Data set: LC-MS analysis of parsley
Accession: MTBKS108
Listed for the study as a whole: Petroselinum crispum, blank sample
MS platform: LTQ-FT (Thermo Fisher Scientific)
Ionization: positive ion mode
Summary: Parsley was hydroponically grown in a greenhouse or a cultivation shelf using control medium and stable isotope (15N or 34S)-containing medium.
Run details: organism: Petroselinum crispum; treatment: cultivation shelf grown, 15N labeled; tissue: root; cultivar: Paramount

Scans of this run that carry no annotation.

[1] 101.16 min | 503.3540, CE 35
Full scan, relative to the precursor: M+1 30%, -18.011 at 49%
m/z & intensidad % \\
181.0027 & 14 \\
193.0068 & 15 \\
195.1228 & 14 \\
205.1230 & 10 \\
207.1228 & 17 \\
219.1470 & 13 \\
221.1511 & 17 \\
223.0532 & 11 \\
233.1503 & 13 \\
235.1595 & 10 \\
245.2097 & 11 \\
247.1815 & 14 \\
251.2462 & 18 \\
255.3087 & 10 \\
257.2321 & 10 \\
259.1841 & 10 \\
271.2153 & 10 \\
295.3112 & 13 \\
329.2676 & 11 \\
343.2017 & 12 \\
349.3114 & 65 \\
357.2880 & 14 \\
361.3012 & 16 \\
363.2145 & 11 \\
373.2856 & 11 \\
375.3805 & 16 \\
377.2209 & 27 \\
387.2911 & 15 \\
391.4507 & 13 \\
401.4012 & 45 \\
405.4403 & 13 \\
441.3819 & 19 \\
457.5207 & 22 \\
459.4632 & 78 \\
475.4411 & 24 \\
485.4675 & 100 \\

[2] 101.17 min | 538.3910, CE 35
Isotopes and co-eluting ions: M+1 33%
m/z & intensidad % \\
157.1603 & 12 \\
175.0802 & 25 \\
180.0788 & 12 \\
203.1277 & 14 \\
233.1801 & 11 \\
247.2169 & 11 \\
261.0305 & 12 \\
264.1849 & 24 \\
281.2953 & 74 \\
345.2776 & 16 \\
354.8665 & 12 \\
363.3954 & 14 \\
381.1299 & 37 \\
383.3676 & 16 \\
394.4670 & 12 \\
407.3530 & 14 \\
429.0494 & 36 \\
439.4385 & 18 \\
455.1740 & 19 \\
470.0894 & 12 \\
476.8868 & 11 \\
493.7118 & 21 \\
495.3840 & 9 \\
497.6837 & 27 \\
504.5176 & 32 \\
508.5493 & 19 \\
511.5544 & 51 \\
520.3248 & 19 \\
521.4221 & 100 \\
522.3185 & 15 \\
534.9437 & 11 \\

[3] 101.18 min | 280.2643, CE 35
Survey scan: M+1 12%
m/z & intensidad % \\
94.9414 & 1 \\
108.9743 & 2 \\
113.9530 & 1 \\
120.9640 & 2 \\
123.0531 & 2 \\
128.0604 & 2 \\
133.0803 & 1 \\
135.0960 & 4 \\
137.0877 & 2 \\
142.0977 & 2 \\
147.0869 & 2 \\
149.0970 & 4 \\
151.1071 & 2 \\
156.1181 & 3 \\
161.1043 & 2 \\
163.1945 & 3 \\
165.1528 & 4 \\
167.0340 & 1 \\
170.0958 & 3 \\
175.0063 & 3 \\
178.9950 & 3 \\
184.0891 & 3 \\
189.1109 & 1 \\
210.0985 & 1 \\
217.1813 & 1 \\
221.2531 & 3 \\
224.2646 & 2 \\
245.1926 & 54 \\
249.0844 & 1 \\
263.1448 & 100 \\
265.0421 & 1 \\

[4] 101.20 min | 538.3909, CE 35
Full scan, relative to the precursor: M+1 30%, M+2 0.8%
m/z & intensidad % \\
177.9476 & 4 \\
208.0480 & 5 \\
221.1535 & 18 \\
233.0266 & 6 \\
235.1636 & 10 \\
245.1470 & 11 \\
270.1855 & 9 \\
282.3383 & 27 \\
296.3678 & 11 \\
300.3268 & 4 \\
313.3430 & 5 \\
317.2374 & 7 \\
341.2419 & 8 \\
348.3008 & 6 \\
360.1991 & 24 \\
397.4594 & 9 \\
414.4445 & 4 \\
417.7001 & 8 \\
441.3770 & 6 \\
459.4080 & 6 \\
479.1691 & 9 \\
481.3835 & 8 \\
503.4377 & 14 \\
504.5668 & 33 \\
507.4428 & 14 \\
508.6169 & 6 \\
520.8422 & 54 \\
521.5632 & 100 \\

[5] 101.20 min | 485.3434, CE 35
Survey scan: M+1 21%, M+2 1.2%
m/z & intensidad % \\
207.1645 & 7 \\
219.1417 & 8 \\
221.1223 & 10 \\
233.1528 & 7 \\
243.2363 & 8 \\
247.1308 & 7 \\
257.1455 & 10 \\
259.1721 & 9 \\
275.0091 & 8 \\
301.2681 & 9 \\
303.3519 & 6 \\
305.1918 & 6 \\
315.2284 & 9 \\
317.3506 & 9 \\
329.3087 & 6 \\
335.3741 & 7 \\
343.3146 & 22 \\
345.3177 & 13 \\
355.2990 & 6 \\
357.3461 & 11 \\
359.3552 & 19 \\
369.4190 & 8 \\
373.3549 & 21 \\
386.2110 & 12 \\
397.3926 & 6 \\
399.4825 & 6 \\
400.2253 & 6 \\
401.4033 & 27 \\
415.4771 & 8 \\
428.4851 & 6 \\
429.4129 & 12 \\
439.4590 & 16 \\
441.4875 & 86 \\
443.3719 & 32 \\
457.4428 & 49 \\
467.4984 & 100 \\

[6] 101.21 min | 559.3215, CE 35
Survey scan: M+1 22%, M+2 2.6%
m/z & intensidad % \\
161.1469 & 11 \\
182.9163 & 10 \\
193.1468 & 11 \\
207.1266 & 12 \\
239.0399 & 10 \\
243.2952 & 8 \\
267.1993 & 11 \\
283.2524 & 13 \\
310.3273 & 15 \\
311.2360 & 10 \\
343.1909 & 21 \\
348.1702 & 11 \\
350.4323 & 8 \\
360.4342 & 7 \\
365.2675 & 7 \\
377.1849 & 8 \\
388.2554 & 13 \\
391.4395 & 13 \\
427.4457 & 8 \\
436.4750 & 8 \\
444.1933 & 8 \\
457.4779 & 7 \\
459.1905 & 8 \\
463.2986 & 9 \\
474.1785 & 9 \\
481.5656 & 17 \\
491.4365 & 9 \\
495.7775 & 8 \\
499.4147 & 10 \\
508.4723 & 10 \\
509.5469 & 12 \\
515.7093 & 8 \\
520.2690 & 9 \\
523.8809 & 34 \\
540.2568 & 70 \\
541.4498 & 100 \\

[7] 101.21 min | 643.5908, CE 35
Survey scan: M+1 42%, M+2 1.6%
m/z & intensidad % \\
203.1837 & 15 \\
206.8795 & 13 \\
223.1196 & 23 \\
265.2267 & 14 \\
303.3077 & 17 \\
307.1531 & 17 \\
341.2032 & 13 \\
349.2612 & 14 \\
352.0821 & 15 \\
356.9872 & 35 \\
364.3791 & 10 \\
390.2192 & 11 \\
391.2211 & 17 \\
421.1584 & 11 \\
468.2001 & 14 \\
489.4235 & 18 \\
499.2290 & 20 \\
500.2023 & 23 \\
502.4037 & 33 \\
509.3632 & 22 \\
515.4612 & 10 \\
523.0670 & 11 \\
532.5275 & 17 \\
563.3750 & 26 \\
566.4436 & 67 \\
569.0245 & 14 \\
573.2127 & 15 \\
584.0535 & 25 \\
595.3718 & 11 \\
599.5236 & 35 \\
608.2506 & 81 \\
612.3693 & 10 \\
613.4109 & 26 \\
616.7474 & 41 \\
626.3561 & 100 \\
627.3455 & 56 \\

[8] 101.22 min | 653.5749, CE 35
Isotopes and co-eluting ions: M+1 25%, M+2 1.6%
m/z & intensidad % \\
190.8460 & 4 \\
201.1111 & 14 \\
215.1372 & 21 \\
219.0277 & 8 \\
232.9749 & 12 \\
242.9585 & 5 \\
247.2824 & 4 \\
265.1429 & 7 \\
271.0865 & 41 \\
272.1700 & 12 \\
273.1832 & 11 \\
281.0964 & 4 \\
333.3818 & 10 \\
341.3156 & 8 \\
355.3239 & 18 \\
369.4514 & 10 \\
371.2322 & 19 \\
383.3043 & 94 \\
389.2266 & 33 \\
401.2463 & 35 \\
406.9702 & 11 \\
439.4364 & 4 \\
443.3334 & 8 \\
471.5541 & 7 \\
503.6938 & 3 \\
519.5119 & 6 \\
521.2448 & 30 \\
585.8134 & 3 \\
593.7674 & 7 \\
599.6688 & 4 \\
609.5166 & 3 \\
612.4903 & 4 \\
617.7073 & 5 \\
625.5424 & 6 \\
634.9337 & 53 \\
635.6586 & 100 \\

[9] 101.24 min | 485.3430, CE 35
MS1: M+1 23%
m/z & intensidad % \\
205.1705 & 6 \\
219.1093 & 5 \\
233.1500 & 5 \\
247.0310 & 6 \\
257.0745 & 6 \\
259.0878 & 6 \\
261.2110 & 6 \\
269.3029 & 6 \\
271.2034 & 7 \\
295.2806 & 6 \\
301.3701 & 7 \\
305.3367 & 6 \\
315.3336 & 8 \\
317.3732 & 9 \\
331.3274 & 11 \\
341.2872 & 7 \\
343.3102 & 18 \\
345.2654 & 7 \\
355.2881 & 9 \\
357.1842 & 11 \\
358.3273 & 5 \\
359.3628 & 25 \\
369.3483 & 7 \\
372.4540 & 5 \\
373.3361 & 15 \\
386.4019 & 7 \\
387.3848 & 18 \\
401.4179 & 16 \\
415.4572 & 9 \\
429.3796 & 9 \\
439.3125 & 25 \\
441.5067 & 71 \\
443.5381 & 23 \\
457.3391 & 43 \\
466.2981 & 6 \\
467.3942 & 100 \\

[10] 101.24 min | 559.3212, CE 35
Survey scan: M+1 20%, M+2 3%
m/z & intensidad % \\
191.2004 & 9 \\
241.0748 & 10 \\
268.3265 & 11 \\
269.3361 & 6 \\
270.8476 & 13 \\
281.0015 & 10 \\
345.3223 & 11 \\
361.1686 & 8 \\
371.3823 & 7 \\
372.4066 & 8 \\
390.8407 & 13 \\
402.0546 & 8 \\
407.2104 & 21 \\
433.4323 & 7 \\
435.0540 & 7 \\
441.3051 & 8 \\
460.2128 & 11 \\
475.1337 & 9 \\
477.2479 & 32 \\
485.0349 & 9 \\
487.4294 & 14 \\
491.8904 & 11 \\
505.3351 & 13 \\
509.2185 & 14 \\
513.1202 & 12 \\
515.1725 & 7 \\
515.7950 & 7 \\
522.3302 & 6 \\
523.4600 & 15 \\
524.5513 & 14 \\
525.2553 & 6 \\
526.3586 & 9 \\
527.3732 & 21 \\
540.4968 & 66 \\
541.4412 & 100 \\
542.5900 & 6 \\

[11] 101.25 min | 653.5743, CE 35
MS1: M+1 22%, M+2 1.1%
m/z & intensidad % \\
187.0560 & 13 \\
190.9456 & 7 \\
201.0164 & 25 \\
204.9299 & 5 \\
215.0203 & 17 \\
219.0095 & 8 \\
228.9509 & 9 \\
233.1454 & 10 \\
265.2908 & 8 \\
271.1501 & 41 \\
272.2365 & 11 \\
273.1107 & 24 \\
319.3229 & 8 \\
327.2045 & 8 \\
333.2206 & 10 \\
355.2812 & 27 \\
369.3245 & 20 \\
371.3826 & 9 \\
383.3762 & 100 \\
389.3773 & 22 \\
401.1537 & 36 \\
406.9954 & 14 \\
418.9619 & 8 \\
424.9995 & 5 \\
439.3459 & 7 \\
443.2495 & 11 \\
521.2615 & 29 \\
593.5427 & 12 \\
594.4568 & 6 \\
599.6026 & 14 \\
603.5922 & 8 \\
607.4702 & 8 \\
621.4232 & 12 \\
634.7721 & 65 \\
635.6546 & 86 \\
636.6385 & 5 \\

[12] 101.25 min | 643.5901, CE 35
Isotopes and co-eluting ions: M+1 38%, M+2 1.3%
m/z & intensidad % \\
205.1364 & 11 \\
226.9505 & 9 \\
286.9933 & 8 \\
295.3685 & 4 \\
333.3610 & 3 \\
336.3194 & 6 \\
355.3414 & 10 \\
356.3513 & 5 \\
357.2388 & 11 \\
372.0339 & 9 \\
418.4487 & 7 \\
423.4623 & 3 \\
437.2726 & 5 \\
447.1923 & 12 \\
458.9413 & 6 \\
462.2469 & 4 \\
467.9688 & 8 \\
486.2568 & 8 \\
491.6547 & 6 \\
499.8671 & 4 \\
510.7408 & 9 \\
513.4144 & 4 \\
523.3090 & 4 \\
524.4693 & 14 \\
535.8753 & 8 \\
569.1619 & 5 \\
573.5905 & 4 \\
577.5488 & 5 \\
583.4127 & 4 \\
591.2986 & 9 \\
597.4035 & 10 \\
598.3470 & 26 \\
600.5136 & 4 \\
608.5375 & 5 \\
626.3595 & 100 \\
627.2657 & 44 \\

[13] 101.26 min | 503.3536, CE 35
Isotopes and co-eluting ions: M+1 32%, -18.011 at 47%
m/z & intensidad % \\
165.0505 & 24 \\
181.1172 & 15 \\
193.1684 & 14 \\
195.0778 & 22 \\
204.1928 & 11 \\
220.0727 & 16 \\
221.0972 & 25 \\
223.0644 & 15 \\
233.1380 & 18 \\
235.0960 & 14 \\
237.1966 & 12 \\
243.1598 & 12 \\
257.1894 & 16 \\
259.2000 & 16 \\
274.7484 & 12 \\
305.3282 & 24 \\
309.1593 & 13 \\
323.1221 & 15 \\
330.3365 & 13 \\
343.3049 & 12 \\
349.2916 & 66 \\
350.3660 & 31 \\
356.3598 & 19 \\
357.4277 & 13 \\
359.3081 & 17 \\
375.1342 & 20 \\
377.0986 & 11 \\
401.3375 & 39 \\
402.4847 & 21 \\
442.4861 & 16 \\
459.4089 & 43 \\
460.4834 & 76 \\
475.3916 & 20 \\
476.4023 & 35 \\
485.4880 & 52 \\
486.5197 & 100 \\

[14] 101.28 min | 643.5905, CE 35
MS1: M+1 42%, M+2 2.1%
m/z & intensidad % \\
206.8402 & 11 \\
269.3351 & 11 \\
299.1592 & 13 \\
330.1965 & 12 \\
334.3145 & 11 \\
360.0744 & 18 \\
361.3728 & 10 \\
371.8979 & 29 \\
372.9496 & 11 \\
399.3737 & 20 \\
415.3138 & 11 \\
434.1170 & 13 \\
445.7050 & 10 \\
447.1627 & 14 \\
459.4658 & 13 \\
482.3696 & 11 \\
484.4443 & 11 \\
499.5625 & 13 \\
502.7294 & 13 \\
509.0696 & 12 \\
511.0532 & 18 \\
513.7974 & 10 \\
539.5112 & 21 \\
566.0865 & 19 \\
580.8322 & 12 \\
581.6609 & 12 \\
584.4802 & 23 \\
598.5787 & 16 \\
599.3193 & 11 \\
600.7997 & 15 \\
608.5081 & 23 \\
609.3333 & 17 \\
612.3585 & 11 \\
617.2201 & 13 \\
626.4058 & 100 \\
627.3522 & 48 \\

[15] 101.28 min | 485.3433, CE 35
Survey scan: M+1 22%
m/z & intensidad % \\
205.2020 & 7 \\
243.2961 & 11 \\
245.1536 & 10 \\
255.0785 & 7 \\
257.1214 & 8 \\
275.1826 & 11 \\
285.2664 & 9 \\
289.2762 & 6 \\
295.2823 & 7 \\
299.3297 & 10 \\
301.3035 & 6 \\
315.3298 & 8 \\
317.2961 & 8 \\
329.3629 & 7 \\
335.0713 & 8 \\
343.3670 & 10 \\
345.4102 & 10 \\
357.3379 & 9 \\
358.3469 & 10 \\
359.3907 & 22 \\
369.2148 & 9 \\
371.4232 & 7 \\
373.3333 & 10 \\
383.3300 & 10 \\
387.3661 & 22 \\
400.7163 & 12 \\
401.4330 & 14 \\
415.4486 & 8 \\
429.3906 & 12 \\
439.4572 & 27 \\
440.8196 & 8 \\
441.4911 & 100 \\
443.4558 & 29 \\
457.4913 & 64 \\
466.3770 & 10 \\
467.4549 & 87 \\

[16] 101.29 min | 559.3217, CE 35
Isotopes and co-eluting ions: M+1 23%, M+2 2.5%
m/z & intensidad % \\
220.8562 & 19 \\
233.1599 & 12 \\
247.1860 & 6 \\
258.9178 & 7 \\
272.1501 & 13 \\
289.1312 & 6 \\
308.1196 & 8 \\
309.2404 & 12 \\
327.1116 & 10 \\
363.2995 & 7 \\
365.1517 & 11 \\
370.6902 & 9 \\
373.3120 & 8 \\
377.3746 & 16 \\
379.4291 & 7 \\
386.9375 & 8 \\
388.4097 & 7 \\
389.4542 & 7 \\
401.2831 & 14 \\
403.4370 & 7 \\
410.3012 & 7 \\
423.2778 & 20 \\
432.1752 & 7 \\
453.5016 & 8 \\
463.4441 & 8 \\
467.3092 & 10 \\
485.4933 & 7 \\
491.0784 & 23 \\
499.4005 & 33 \\
505.4473 & 8 \\
515.4632 & 13 \\
523.5523 & 20 \\
540.3947 & 37 \\
541.4724 & 100 \\
549.3080 & 21 \\
550.1143 & 10 \\

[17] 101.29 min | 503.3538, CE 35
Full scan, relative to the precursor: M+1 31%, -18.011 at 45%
m/z & intensidad % \\
178.9990 & 20 \\
181.0768 & 21 \\
193.2329 & 16 \\
194.2064 & 14 \\
219.1041 & 29 \\
229.1654 & 15 \\
235.2383 & 15 \\
245.1682 & 23 \\
248.0630 & 19 \\
249.2817 & 26 \\
259.0766 & 20 \\
275.1457 & 14 \\
285.2521 & 15 \\
288.2891 & 14 \\
293.1683 & 14 \\
295.3309 & 22 \\
304.7086 & 20 \\
306.3487 & 25 \\
309.2742 & 24 \\
317.3006 & 21 \\
319.3561 & 19 \\
331.2392 & 14 \\
346.3918 & 18 \\
349.3807 & 26 \\
350.3312 & 39 \\
357.2914 & 18 \\
360.2977 & 14 \\
387.9240 & 16 \\
401.3391 & 45 \\
402.4684 & 27 \\
457.4995 & 24 \\
459.4953 & 50 \\
460.5450 & 74 \\
476.4203 & 25 \\
485.5795 & 100 \\
486.5565 & 87 \\

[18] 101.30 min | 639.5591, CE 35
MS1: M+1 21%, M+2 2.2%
m/z & intensidad % \\
204.9685 & 2 \\
207.0468 & 2 \\
219.0890 & 2 \\
221.2290 & 2 \\
229.1100 & 2 \\
273.1555 & 1 \\
296.8174 & 1 \\
322.6591 & 2 \\
369.2878 & 10 \\
371.3438 & 21 \\
384.7766 & 2 \\
387.3682 & 12 \\
389.3768 & 43 \\
397.4490 & 2 \\
406.9722 & 21 \\
411.2761 & 2 \\
427.3817 & 3 \\
428.1830 & 3 \\
433.1711 & 1 \\
441.0062 & 1 \\
455.5116 & 1 \\
467.6856 & 1 \\
481.4405 & 2 \\
502.8964 & 1 \\
539.3004 & 4 \\
562.1833 & 3 \\
580.3773 & 1 \\
582.1568 & 1 \\
583.3973 & 9 \\
589.2670 & 1 \\
593.8941 & 3 \\
603.5643 & 2 \\
607.3784 & 3 \\
611.5991 & 34 \\
620.7886 & 15 \\
621.5065 & 100 \\

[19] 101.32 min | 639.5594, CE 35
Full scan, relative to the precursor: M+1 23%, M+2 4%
m/z & intensidad % \\
189.1653 & 1 \\
191.0460 & 1 \\
197.0692 & 1 \\
204.7900 & 2 \\
249.2612 & 2 \\
262.8714 & 1 \\
282.3098 & 1 \\
313.3146 & 2 \\
317.1450 & 2 \\
369.2036 & 10 \\
371.3282 & 20 \\
373.2985 & 6 \\
387.2626 & 7 \\
389.3281 & 54 \\
406.8666 & 14 \\
412.0929 & 2 \\
428.3867 & 4 \\
429.2953 & 8 \\
443.4885 & 3 \\
455.3325 & 1 \\
456.2621 & 1 \\
477.2831 & 3 \\
487.3025 & 1 \\
503.5812 & 2 \\
515.6193 & 2 \\
543.3524 & 1 \\
579.5248 & 3 \\
582.3383 & 1 \\
583.3770 & 13 \\
594.5290 & 1 \\
603.4429 & 2 \\
607.7425 & 3 \\
611.5557 & 35 \\
621.4911 & 100 \\
622.3857 & 2 \\
630.3641 & 2 \\

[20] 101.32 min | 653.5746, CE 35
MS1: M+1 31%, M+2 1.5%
m/z & intensidad % \\
187.0898 & 6 \\
191.0388 & 10 \\
201.0251 & 18 \\
202.1201 & 4 \\
204.9460 & 7 \\
215.1873 & 11 \\
219.0490 & 7 \\
229.1638 & 6 \\
232.9979 & 9 \\
243.0833 & 10 \\
257.1349 & 7 \\
272.0660 & 3 \\
285.2456 & 8 \\
299.2617 & 4 \\
313.2891 & 8 \\
328.2358 & 3 \\
333.2260 & 6 \\
350.9995 & 6 \\
355.3112 & 16 \\
359.4092 & 3 \\
369.2287 & 10 \\
370.2135 & 4 \\
371.3587 & 5 \\
383.3224 & 100 \\
384.2775 & 19 \\
389.3602 & 21 \\
401.1292 & 26 \\
402.2166 & 13 \\
407.0170 & 10 \\
439.6786 & 5 \\
443.4407 & 5 \\
599.6619 & 5 \\
635.6850 & 22 \\
636.5430 & 23 \\
637.4086 & 19 \\
645.9869 & 17 \\

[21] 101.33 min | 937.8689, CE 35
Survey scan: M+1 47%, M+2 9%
m/z & intensidad % \\
347.0788 & 3 \\
373.0674 & 5 \\
415.5040 & 4 \\
417.2414 & 100 \\
431.1846 & 20 \\
433.4631 & 4 \\
434.4446 & 5 \\
435.1344 & 7 \\
458.0670 & 6 \\
473.5449 & 3 \\
547.3589 & 2 \\
557.6579 & 6 \\
589.4305 & 4 \\
656.6684 & 2 \\
679.8056 & 2 \\
684.5049 & 8 \\
685.5630 & 5 \\
687.3820 & 11 \\
747.4528 & 3 \\
789.5815 & 3 \\
820.2556 & 4 \\
846.0911 & 5 \\
881.4472 & 2 \\
892.3685 & 7 \\
904.5911 & 3 \\
909.7460 & 4 \\
919.3454 & 8 \\
920.1906 & 3 \\

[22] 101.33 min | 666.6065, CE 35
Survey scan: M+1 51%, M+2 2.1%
m/z & intensidad % \\
221.2055 & 6 \\
267.2494 & 4 \\
313.1643 & 5 \\
319.0984 & 4 \\
362.2817 & 6 \\
390.2476 & 7 \\
397.4233 & 5 \\
416.3851 & 14 \\
444.1880 & 6 \\
456.7487 & 8 \\
463.4612 & 5 \\
464.6744 & 13 \\
466.2252 & 8 \\
469.2607 & 11 \\
478.2540 & 7 \\
493.3934 & 9 \\
498.4709 & 5 \\
500.5433 & 5 \\
548.5086 & 6 \\
560.4669 & 6 \\
566.6788 & 5 \\
568.3317 & 5 \\
592.3146 & 5 \\
597.6448 & 5 \\
598.7847 & 5 \\
606.6791 & 4 \\
608.2995 & 10 \\
612.4183 & 5 \\
622.8940 & 5 \\
626.4782 & 13 \\
632.5405 & 8 \\
634.8516 & 8 \\
637.3647 & 100 \\
650.0073 & 34 \\
650.6447 & 39 \\
651.8226 & 8 \\

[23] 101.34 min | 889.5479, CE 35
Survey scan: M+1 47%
m/z & intensidad % \\
537.3969 & 2 \\
548.7952 & 1 \\
549.4690 & 2 \\
550.6213 & 3 \\
551.4957 & 11 \\
566.4807 & 1 \\
583.2617 & 2 \\
608.4420 & 3 \\
609.4097 & 5 \\
610.3377 & 19 \\
611.4227 & 100 \\
856.5666 & 1 \\
860.6210 & 4 \\
861.7314 & 39 \\
871.4196 & 3 \\

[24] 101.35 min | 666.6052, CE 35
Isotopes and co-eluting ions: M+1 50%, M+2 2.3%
m/z & intensidad % \\
203.2183 & 4 \\
296.2106 & 3 \\
318.9243 & 4 \\
334.7801 & 4 \\
335.7210 & 10 \\
406.7366 & 3 \\
414.9644 & 8 \\
418.4525 & 3 \\
446.2768 & 4 \\
470.0225 & 5 \\
472.8773 & 6 \\
491.5128 & 14 \\
493.4301 & 6 \\
498.5930 & 8 \\
525.7090 & 4 \\
532.8514 & 9 \\
534.1417 & 4 \\
536.5029 & 8 \\
540.6116 & 5 \\
553.3265 & 7 \\
563.4066 & 4 \\
590.6308 & 5 \\
595.3870 & 8 \\
599.4781 & 13 \\
604.3081 & 4 \\
612.5169 & 5 \\
613.8087 & 4 \\
616.3763 & 4 \\
620.5878 & 6 \\
630.6717 & 3 \\
634.3654 & 8 \\
635.4946 & 8 \\
638.4324 & 10 \\
647.6970 & 100 \\
648.5278 & 100 \\
649.5128 & 11 \\

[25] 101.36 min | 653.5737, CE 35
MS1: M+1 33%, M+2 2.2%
m/z & intensidad % \\
186.9757 & 8 \\
190.9904 & 12 \\
201.0109 & 34 \\
203.1111 & 7 \\
205.0854 & 11 \\
215.0705 & 18 \\
215.9022 & 5 \\
219.0146 & 20 \\
229.1748 & 7 \\
233.0655 & 7 \\
243.0575 & 6 \\
247.0661 & 7 \\
271.1732 & 12 \\
313.1398 & 8 \\
319.2920 & 5 \\
327.2401 & 7 \\
333.2505 & 9 \\
334.3899 & 7 \\
341.2996 & 9 \\
355.3440 & 22 \\
369.3969 & 17 \\
371.3309 & 7 \\
373.2377 & 5 \\
383.2859 & 100 \\
384.4262 & 35 \\
389.1512 & 29 \\
401.2446 & 50 \\
402.1658 & 17 \\
406.9631 & 11 \\
419.1604 & 7 \\
439.1134 & 7 \\
599.1822 & 6 \\
635.6158 & 35 \\
636.6844 & 33 \\
637.4671 & 14 \\
645.8539 & 13 \\

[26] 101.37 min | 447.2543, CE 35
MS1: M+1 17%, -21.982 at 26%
m/z & intensidad % \\
266.1636 & 29 \\
282.1700 & 14 \\
297.2207 & 92 \\
303.3271 & 10 \\
309.2473 & 40 \\
319.2876 & 22 \\
329.1957 & 63 \\
331.2274 & 29 \\
332.2052 & 14 \\
333.2377 & 40 \\
335.2931 & 32 \\
345.2658 & 19 \\
347.2417 & 52 \\
348.3277 & 12 \\
349.2808 & 23 \\
362.2564 & 12 \\
363.2428 & 11 \\
365.3712 & 22 \\
372.3485 & 11 \\
375.2967 & 14 \\
380.2990 & 13 \\
385.3236 & 21 \\
388.2825 & 12 \\
389.3892 & 12 \\
398.3727 & 13 \\
399.4359 & 24 \\
401.2536 & 33 \\
402.6632 & 11 \\
403.3229 & 38 \\
414.2445 & 13 \\
415.2512 & 48 \\
416.3698 & 58 \\
417.3295 & 100 \\
419.3106 & 45 \\
429.4128 & 25 \\
432.3875 & 83 \\

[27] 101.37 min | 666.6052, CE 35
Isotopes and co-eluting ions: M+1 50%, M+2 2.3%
m/z & intensidad % \\
282.9948 & 5 \\
310.3810 & 16 \\
332.7639 & 4 \\
338.1125 & 6 \\
356.3123 & 6 \\
389.2513 & 11 \\
407.1596 & 4 \\
416.0616 & 10 \\
429.5123 & 7 \\
430.1821 & 7 \\
465.1769 & 4 \\
477.4917 & 4 \\
500.7104 & 4 \\
516.3760 & 4 \\
537.5031 & 7 \\
558.4374 & 4 \\
560.2643 & 4 \\
563.4312 & 5 \\
565.3958 & 6 \\
568.4241 & 7 \\
586.9898 & 6 \\
607.9438 & 6 \\
611.5142 & 6 \\
622.3666 & 9 \\
622.9739 & 5 \\
624.5478 & 5 \\
626.6870 & 11 \\
631.5458 & 4 \\
632.5790 & 4 \\
636.1524 & 4 \\
637.3471 & 100 \\
641.6476 & 7 \\
649.6526 & 48 \\
650.5977 & 71 \\
651.3468 & 4 \\
660.1757 & 14 \\

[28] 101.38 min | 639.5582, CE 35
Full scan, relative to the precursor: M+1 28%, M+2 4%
m/z & intensidad % \\
189.1746 & 1 \\
191.0153 & 2 \\
204.9185 & 2 \\
249.2857 & 3 \\
285.0265 & 1 \\
329.2099 & 1 \\
355.2043 & 2 \\
359.3734 & 1 \\
369.3278 & 11 \\
371.3470 & 14 \\
373.2622 & 2 \\
385.0108 & 2 \\
385.7196 & 1 \\
387.1910 & 6 \\
389.2378 & 42 \\
391.2454 & 1 \\
401.3264 & 1 \\
406.3091 & 4 \\
406.9117 & 25 \\
408.4520 & 1 \\
414.5079 & 2 \\
425.4365 & 3 \\
428.2548 & 1 \\
443.4422 & 3 \\
479.3003 & 2 \\
481.3913 & 1 \\
526.7512 & 2 \\
537.5434 & 2 \\
553.5805 & 2 \\
582.7891 & 6 \\
583.4969 & 10 \\
586.5737 & 1 \\
593.5681 & 3 \\
603.4886 & 3 \\
611.5259 & 22 \\
621.4263 & 100 \\

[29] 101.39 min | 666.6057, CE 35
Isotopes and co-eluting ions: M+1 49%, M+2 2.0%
m/z & intensidad % \\
266.2920 & 2 \\
280.0851 & 3 \\
287.1527 & 2 \\
360.4231 & 3 \\
364.2670 & 4 \\
375.0038 & 2 \\
403.8912 & 3 \\
407.0974 & 2 \\
423.3641 & 4 \\
424.3907 & 3 \\
425.4034 & 6 \\
464.2397 & 3 \\
480.3747 & 7 \\
493.5810 & 4 \\
498.3534 & 6 \\
506.4326 & 3 \\
512.7231 & 2 \\
513.5926 & 5 \\
521.4685 & 4 \\
540.5990 & 3 \\
547.3719 & 4 \\
562.9465 & 2 \\
575.4315 & 4 \\
581.0859 & 3 \\
602.6428 & 4 \\
603.8742 & 6 \\
606.4567 & 3 \\
607.3044 & 9 \\
609.7938 & 5 \\
622.5553 & 8 \\
631.3438 & 3 \\
647.7252 & 100 \\
648.5336 & 68 \\
649.4722 & 14 \\
650.1208 & 2 \\
651.4030 & 2 \\

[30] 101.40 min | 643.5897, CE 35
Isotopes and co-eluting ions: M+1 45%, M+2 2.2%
m/z & intensidad % \\
227.1687 & 11 \\
272.3078 & 5 \\
312.3318 & 6 \\
335.3774 & 11 \\
342.0747 & 4 \\
356.0031 & 10 \\
370.9474 & 5 \\
384.0315 & 5 \\
391.3389 & 8 \\
392.7025 & 9 \\
410.2036 & 5 \\
434.1675 & 5 \\
439.3878 & 4 \\
443.4173 & 7 \\
454.8132 & 7 \\
467.5201 & 7 \\
472.7702 & 5 \\
502.3123 & 6 \\
513.1953 & 13 \\
553.4648 & 11 \\
572.7457 & 5 \\
575.2744 & 5 \\
576.7613 & 6 \\
580.2385 & 6 \\
584.2812 & 5 \\
585.7534 & 7 \\
597.7194 & 5 \\
599.3955 & 5 \\
607.7390 & 5 \\
612.2901 & 11 \\
615.3000 & 6 \\
624.5157 & 21 \\
625.5136 & 100 \\
626.4706 & 28 \\
631.1198 & 5 \\
641.4951 & 7 \\

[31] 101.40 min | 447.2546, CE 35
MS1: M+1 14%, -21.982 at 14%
m/z & intensidad % \\
266.1825 & 20 \\
269.1188 & 13 \\
271.2137 & 17 \\
295.1661 & 9 \\
297.2248 & 82 \\
309.2105 & 33 \\
319.2109 & 21 \\
329.2731 & 49 \\
331.2571 & 26 \\
333.2839 & 50 \\
335.1976 & 22 \\
345.2484 & 19 \\
347.2654 & 36 \\
349.2798 & 22 \\
361.6919 & 12 \\
363.3327 & 13 \\
365.3667 & 20 \\
373.2328 & 9 \\
375.3419 & 14 \\
380.2760 & 10 \\
385.2697 & 9 \\
387.3327 & 10 \\
388.2910 & 10 \\
389.3074 & 11 \\
398.4333 & 13 \\
399.4004 & 18 \\
401.4024 & 32 \\
403.4214 & 27 \\
414.4951 & 10 \\
415.3456 & 47 \\
416.3264 & 58 \\
417.3048 & 100 \\
418.2964 & 9 \\
419.3225 & 39 \\
429.4600 & 25 \\
432.3725 & 75 \\

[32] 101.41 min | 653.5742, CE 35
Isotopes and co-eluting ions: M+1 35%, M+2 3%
m/z & intensidad % \\
186.9277 & 7 \\
190.9685 & 8 \\
201.0387 & 14 \\
205.0279 & 11 \\
215.1345 & 18 \\
219.1075 & 16 \\
229.1562 & 8 \\
233.1160 & 7 \\
243.1199 & 5 \\
247.1083 & 4 \\
257.1089 & 5 \\
265.2573 & 4 \\
289.0604 & 4 \\
299.2805 & 5 \\
323.2810 & 4 \\
327.2035 & 6 \\
333.2873 & 12 \\
341.3652 & 7 \\
355.3920 & 12 \\
356.3362 & 8 \\
369.3803 & 12 \\
371.2958 & 15 \\
372.9816 & 6 \\
383.2820 & 100 \\
384.4015 & 22 \\
389.2372 & 21 \\
390.2029 & 5 \\
401.1917 & 30 \\
402.3593 & 11 \\
407.0198 & 8 \\
439.5047 & 8 \\
443.3713 & 4 \\
635.5657 & 30 \\
636.6133 & 31 \\
637.3604 & 15 \\
645.5828 & 6 \\

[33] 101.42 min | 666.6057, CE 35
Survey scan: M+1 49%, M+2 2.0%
m/z & intensidad % \\
284.8185 & 12 \\
287.1533 & 7 \\
311.2366 & 13 \\
321.1152 & 11 \\
344.3347 & 11 \\
345.3758 & 7 \\
377.2217 & 8 \\
389.3260 & 23 \\
407.0335 & 16 \\
408.1098 & 8 \\
412.7039 & 7 \\
413.9236 & 7 \\
415.2642 & 18 \\
439.4691 & 7 \\
447.1919 & 7 \\
456.6589 & 9 \\
467.3928 & 13 \\
485.5109 & 10 \\
496.3892 & 8 \\
535.3460 & 14 \\
536.1311 & 7 \\
566.7361 & 9 \\
580.4631 & 9 \\
581.8603 & 8 \\
601.3240 & 17 \\
618.6489 & 10 \\
619.3232 & 7 \\
622.7988 & 36 \\
625.5999 & 31 \\
626.4932 & 12 \\
634.3469 & 17 \\
637.3799 & 98 \\
648.8156 & 10 \\
650.2723 & 100 \\
650.8920 & 71 \\
651.5729 & 21 \\

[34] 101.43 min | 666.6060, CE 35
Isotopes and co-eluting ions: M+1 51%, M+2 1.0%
m/z & intensidad % \\
261.2454 & 2 \\
265.2048 & 2 \\
266.1189 & 2 \\
301.0740 & 2 \\
334.3859 & 2 \\
336.3275 & 7 \\
355.3802 & 3 \\
371.2151 & 2 \\
389.2823 & 3 \\
396.3885 & 2 \\
425.1002 & 3 \\
435.3574 & 2 \\
458.3721 & 3 \\
466.3224 & 2 \\
498.3634 & 8 \\
507.3928 & 2 \\
524.1028 & 3 \\
530.9295 & 2 \\
533.5547 & 3 \\
548.6955 & 2 \\
560.6751 & 3 \\
566.4030 & 3 \\
575.9034 & 2 \\
589.2565 & 2 \\
599.5419 & 2 \\
606.9435 & 2 \\
610.0157 & 2 \\
619.1843 & 3 \\
622.4565 & 2 \\
625.1335 & 2 \\
637.7446 & 4 \\
646.3033 & 2 \\
647.8268 & 100 \\
648.8165 & 57 \\
649.6891 & 2 \\
657.7121 & 4 \\

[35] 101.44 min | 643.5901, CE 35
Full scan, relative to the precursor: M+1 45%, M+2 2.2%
m/z & intensidad % \\
283.3502 & 11 \\
364.4396 & 5 \\
370.9857 & 6 \\
372.0442 & 5 \\
389.3878 & 8 \\
391.4375 & 6 \\
395.2538 & 4 \\
411.7348 & 7 \\
440.6720 & 7 \\
453.4469 & 5 \\
470.3536 & 9 \\
471.3013 & 11 \\
499.4019 & 5 \\
509.4372 & 5 \\
512.3439 & 7 \\
527.1846 & 4 \\
531.4854 & 5 \\
545.4169 & 8 \\
556.8893 & 4 \\
565.2964 & 8 \\
567.4667 & 5 \\
583.8685 & 8 \\
585.5101 & 9 \\
587.0314 & 6 \\
589.5319 & 5 \\
593.3523 & 16 \\
598.1158 & 25 \\
599.3603 & 19 \\
607.4741 & 7 \\
611.6541 & 5 \\
612.3172 & 5 \\
615.6573 & 18 \\
624.8350 & 39 \\
625.5675 & 100 \\
626.2966 & 12 \\
634.5743 & 10 \\

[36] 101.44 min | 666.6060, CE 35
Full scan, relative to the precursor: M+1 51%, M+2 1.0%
m/z & intensidad % \\
201.2366 & 7 \\
217.2410 & 5 \\
249.1791 & 5 \\
343.0532 & 5 \\
356.1978 & 6 \\
360.0580 & 4 \\
389.3313 & 30 \\
399.4109 & 7 \\
405.4669 & 10 \\
407.2030 & 7 \\
415.2444 & 6 \\
417.4241 & 12 \\
430.0571 & 5 \\
431.2010 & 4 \\
464.4066 & 4 \\
475.3058 & 8 \\
487.2659 & 6 \\
495.7672 & 5 \\
511.5008 & 7 \\
523.3518 & 8 \\
525.4466 & 6 \\
545.7014 & 8 \\
551.5242 & 5 \\
554.6019 & 7 \\
555.8636 & 5 \\
566.5768 & 4 \\
593.4825 & 5 \\
597.5886 & 5 \\
607.5641 & 4 \\
609.4687 & 6 \\
621.1872 & 6 \\
625.6316 & 8 \\
631.1821 & 15 \\
635.3839 & 10 \\
648.9597 & 58 \\
649.6230 & 100 \\

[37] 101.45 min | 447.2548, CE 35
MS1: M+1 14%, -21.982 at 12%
m/z & intensidad % \\
243.1646 & 11 \\
266.1081 & 14 \\
269.1119 & 23 \\
271.2055 & 46 \\
282.1967 & 15 \\
285.1791 & 14 \\
297.1185 & 100 \\
299.1661 & 10 \\
307.1354 & 9 \\
309.2362 & 36 \\
319.2320 & 21 \\
321.2058 & 9 \\
329.2120 & 51 \\
331.1994 & 28 \\
333.1506 & 72 \\
335.2009 & 28 \\
345.2452 & 11 \\
347.1999 & 37 \\
348.2047 & 12 \\
349.1801 & 26 \\
363.3679 & 8 \\
365.2397 & 26 \\
375.3979 & 10 \\
385.1760 & 19 \\
398.4715 & 16 \\
399.4138 & 17 \\
401.3336 & 27 \\
403.3907 & 36 \\
404.3398 & 11 \\
415.3734 & 56 \\
416.3282 & 48 \\
417.3589 & 81 \\
419.4198 & 53 \\
429.4201 & 49 \\
431.7737 & 12 \\
432.3913 & 64 \\

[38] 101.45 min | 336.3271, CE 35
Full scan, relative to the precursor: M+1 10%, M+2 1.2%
m/z & intensidad % \\
108.9869 & 2 \\
121.0588 & 2 \\
123.1037 & 1 \\
128.0617 & 2 \\
135.0952 & 3 \\
137.1138 & 1 \\
142.0865 & 2 \\
149.1593 & 2 \\
151.0663 & 1 \\
156.0926 & 2 \\
161.0805 & 2 \\
163.1268 & 2 \\
170.0417 & 2 \\
175.1708 & 2 \\
179.1634 & 1 \\
184.1753 & 3 \\
189.1970 & 2 \\
191.1731 & 2 \\
198.1385 & 5 \\
203.2071 & 2 \\
205.2431 & 2 \\
207.1949 & 2 \\
210.2636 & 2 \\
212.2291 & 4 \\
217.2384 & 1 \\
219.2565 & 2 \\
221.1829 & 2 \\
224.2544 & 3 \\
226.2625 & 5 \\
240.2341 & 5 \\
245.2457 & 1 \\
252.2751 & 4 \\
254.1889 & 4 \\
277.2662 & 1 \\
280.2183 & 3 \\
319.3250 & 100 \\

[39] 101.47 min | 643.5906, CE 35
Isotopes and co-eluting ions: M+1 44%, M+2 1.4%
m/z & intensidad % \\
191.0156 & 7 \\
271.2915 & 4 \\
283.3296 & 10 \\
289.3404 & 5 \\
308.6848 & 6 \\
341.3096 & 6 \\
349.0170 & 4 \\
363.3870 & 6 \\
370.0971 & 7 \\
376.2789 & 4 \\
387.3640 & 5 \\
390.3728 & 8 \\
392.3793 & 5 \\
408.4772 & 6 \\
426.2591 & 8 \\
433.2054 & 5 \\
434.7953 & 6 \\
445.7345 & 12 \\
449.3257 & 14 \\
455.4087 & 5 \\
491.1733 & 11 \\
515.2438 & 4 \\
569.3538 & 4 \\
572.8773 & 6 \\
580.0712 & 14 \\
583.3633 & 21 \\
597.5192 & 29 \\
600.2881 & 5 \\
601.3635 & 6 \\
602.9240 & 7 \\
608.0982 & 5 \\
614.6071 & 4 \\
615.6811 & 14 \\
625.3918 & 100 \\
626.4055 & 18 \\
627.6896 & 8 \\

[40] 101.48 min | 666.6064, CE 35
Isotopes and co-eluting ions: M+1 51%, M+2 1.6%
m/z & intensidad % \\
250.1496 & 5 \\
299.0187 & 4 \\
301.2265 & 5 \\
360.2297 & 6 \\
367.4062 & 5 \\
379.4396 & 7 \\
389.2119 & 6 \\
396.3971 & 4 \\
399.2590 & 4 \\
406.9354 & 19 \\
413.1100 & 5 \\
473.3701 & 5 \\
477.3097 & 5 \\
478.1345 & 11 \\
498.7563 & 9 \\
499.5115 & 12 \\
508.7815 & 6 \\
519.9386 & 6 \\
523.2993 & 4 \\
539.8768 & 9 \\
544.5887 & 7 \\
547.3049 & 6 \\
553.4005 & 4 \\
565.2082 & 7 \\
569.5229 & 8 \\
570.2975 & 7 \\
587.6988 & 4 \\
593.1725 & 6 \\
607.3976 & 6 \\
625.6683 & 7 \\
631.5458 & 6 \\
635.5561 & 9 \\
639.5488 & 6 \\
648.8043 & 56 \\
649.5531 & 100 \\
650.4978 & 11 \\
